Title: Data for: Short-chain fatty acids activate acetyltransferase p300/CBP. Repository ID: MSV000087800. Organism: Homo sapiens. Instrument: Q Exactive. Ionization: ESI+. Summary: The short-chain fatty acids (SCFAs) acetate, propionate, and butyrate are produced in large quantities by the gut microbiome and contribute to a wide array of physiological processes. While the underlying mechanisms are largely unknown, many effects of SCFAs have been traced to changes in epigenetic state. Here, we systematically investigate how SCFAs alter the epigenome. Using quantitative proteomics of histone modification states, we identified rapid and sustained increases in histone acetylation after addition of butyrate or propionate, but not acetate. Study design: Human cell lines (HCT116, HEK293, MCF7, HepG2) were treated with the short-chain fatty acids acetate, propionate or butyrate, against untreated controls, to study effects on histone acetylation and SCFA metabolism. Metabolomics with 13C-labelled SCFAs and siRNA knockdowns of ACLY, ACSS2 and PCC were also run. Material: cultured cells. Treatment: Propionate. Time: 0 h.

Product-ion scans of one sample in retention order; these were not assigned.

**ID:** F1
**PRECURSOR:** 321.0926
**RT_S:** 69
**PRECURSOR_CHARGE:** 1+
Peak m/z	Relative
62.9828	1000
133.0239	32
219.0245	51
229.0090	132
233.0402	469
234.0432	44
247.0555	43
$$$$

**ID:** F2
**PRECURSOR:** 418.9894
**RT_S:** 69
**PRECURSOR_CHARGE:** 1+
Peak m/z	Relative
90.9774	93
104.9930	1000
172.9801	104
186.9958	398
187.9993	23
$$$$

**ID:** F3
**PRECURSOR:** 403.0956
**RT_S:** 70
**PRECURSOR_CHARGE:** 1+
Peak m/z	Relative
62.9828	477
104.9929	137
133.0239	63
172.9801	33
186.9961	57
229.0088	185
233.0402	1000
234.0435	79
247.0555	91
275.0507	70
$$$$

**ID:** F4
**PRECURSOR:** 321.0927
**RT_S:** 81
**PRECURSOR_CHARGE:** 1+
Peak m/z	Relative
62.9828	1000
133.0242	50
219.0242	23
229.0088	144
233.0403	546
234.0438	21
247.0563	36
$$$$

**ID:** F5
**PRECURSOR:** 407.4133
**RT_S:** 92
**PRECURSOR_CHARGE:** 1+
Peak m/z	Relative
58.9321	31
58.9578	39
85.9149	35
86.0973	269
92.0436	61
110.0790	33
130.1595	421
132.1021	45
186.2222	1000
187.2253	53
311.2549	36
$$$$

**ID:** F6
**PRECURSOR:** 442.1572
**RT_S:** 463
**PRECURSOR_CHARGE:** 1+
Peak m/z	Relative
262.0909	51
263.0943	16
278.1091	34
294.0810	42
396.1517	330
397.1549	70
442.1572	1000
$$$$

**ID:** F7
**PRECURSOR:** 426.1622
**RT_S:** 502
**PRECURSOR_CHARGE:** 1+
Peak m/z	Relative
262.0909	25
278.1100	17
294.0807	26
380.1567	331
381.1602	78
426.1622	1000
$$$$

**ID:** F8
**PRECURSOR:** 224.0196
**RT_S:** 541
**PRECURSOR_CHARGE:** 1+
Peak m/z	Relative
67.0425	29
80.0504	22
111.0143	544
112.0176	177
113.0101	384
114.0134	27
187.0330	33
188.0423	32
189.0291	36
189.0446	33
190.0367	36
222.0244	1000
224.0200	396
$$$$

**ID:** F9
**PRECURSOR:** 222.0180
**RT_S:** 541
Peak m/z	Relative
67.0425	34
111.0143	1000
112.0175	59
113.0099	32
142.9857	35
187.0330	76
188.0411	100
$$$$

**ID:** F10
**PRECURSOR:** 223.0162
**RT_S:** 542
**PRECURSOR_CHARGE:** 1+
Peak m/z	Relative
111.0143	406
112.0175	60
113.0100	51
187.0327	27
188.0415	30
221.0208	1000
223.0164	397
$$$$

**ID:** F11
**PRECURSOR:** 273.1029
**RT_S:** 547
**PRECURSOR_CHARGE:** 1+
Peak m/z	Relative
255.0925	7
273.1027	1000
$$$$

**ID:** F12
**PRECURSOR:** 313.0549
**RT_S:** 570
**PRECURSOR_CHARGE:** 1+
Peak m/z	Relative
57.0709	5
209.1175	43
210.1214	12
219.0579	26
237.1126	36
253.0185	95
254.0218	16
255.0154	11
273.1027	233
297.1140	40
313.0550	1000
$$$$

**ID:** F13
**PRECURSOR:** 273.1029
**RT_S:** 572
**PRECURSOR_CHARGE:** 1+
Peak m/z	Relative
245.1080	48
273.1029	1000
$$$$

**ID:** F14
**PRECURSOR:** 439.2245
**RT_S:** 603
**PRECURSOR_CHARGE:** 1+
Peak m/z	Relative
59.0614	21
270.1032	54
286.1219	752
287.1273	163
311.1297	1000
312.1331	183
$$$$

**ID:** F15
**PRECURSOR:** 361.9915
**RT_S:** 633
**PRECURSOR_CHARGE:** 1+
Peak m/z	Relative
111.0143	290
141.9782	66
187.0330	128
217.9971	49
219.0053	164
220.0132	224
221.0203	44
249.9695	115
250.9772	625
251.9851	646
252.9730	39
252.9882	70
253.9806	56
361.9915	1000
$$$$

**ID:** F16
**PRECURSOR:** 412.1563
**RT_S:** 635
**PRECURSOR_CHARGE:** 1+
Peak m/z	Relative
133.0652	50
255.0920	168
256.0992	57
268.0870	37
269.0954	1000
270.0995	199
271.1112	117
384.1502	681
385.1537	187
397.1459	37
412.1565	297
$$$$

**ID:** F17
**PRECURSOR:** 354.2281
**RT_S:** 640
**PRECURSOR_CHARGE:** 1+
Peak m/z	Relative
57.0709	66
85.0293	1000
86.0326	34
95.0865	28
161.0963	32
175.1123	162
203.1071	98
221.1179	899
222.1214	112
277.1804	46
$$$$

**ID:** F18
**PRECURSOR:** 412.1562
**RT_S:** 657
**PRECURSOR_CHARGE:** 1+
Peak m/z	Relative
255.0921	119
256.0979	28
273.1027	35
383.1419	21
384.1501	1000
385.1533	291
386.1567	24
412.1562	119
$$$$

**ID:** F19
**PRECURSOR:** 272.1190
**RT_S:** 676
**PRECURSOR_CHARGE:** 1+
Peak m/z	Relative
270.1032	20
272.1187	1000
$$$$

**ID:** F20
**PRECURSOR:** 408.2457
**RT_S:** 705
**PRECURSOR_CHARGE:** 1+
Peak m/z	Relative
59.0614	23
74.0973	21
97.0657	20
130.1595	1000
131.1629	75
186.2221	113
279.0938	240
280.0970	25
$$$$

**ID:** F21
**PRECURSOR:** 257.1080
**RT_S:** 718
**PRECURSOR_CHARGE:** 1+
Peak m/z	Relative
92.0427	5
257.1078	1000
$$$$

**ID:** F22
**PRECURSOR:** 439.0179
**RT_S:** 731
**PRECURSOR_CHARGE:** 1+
Peak m/z	Relative
59.0614	24
264.0593	60
265.0676	196
296.0316	280
297.0400	775
297.0569	121
298.0431	117
328.0038	1000
329.0113	866
329.9982	49
330.0168	106
331.0072	71
439.0182	321
$$$$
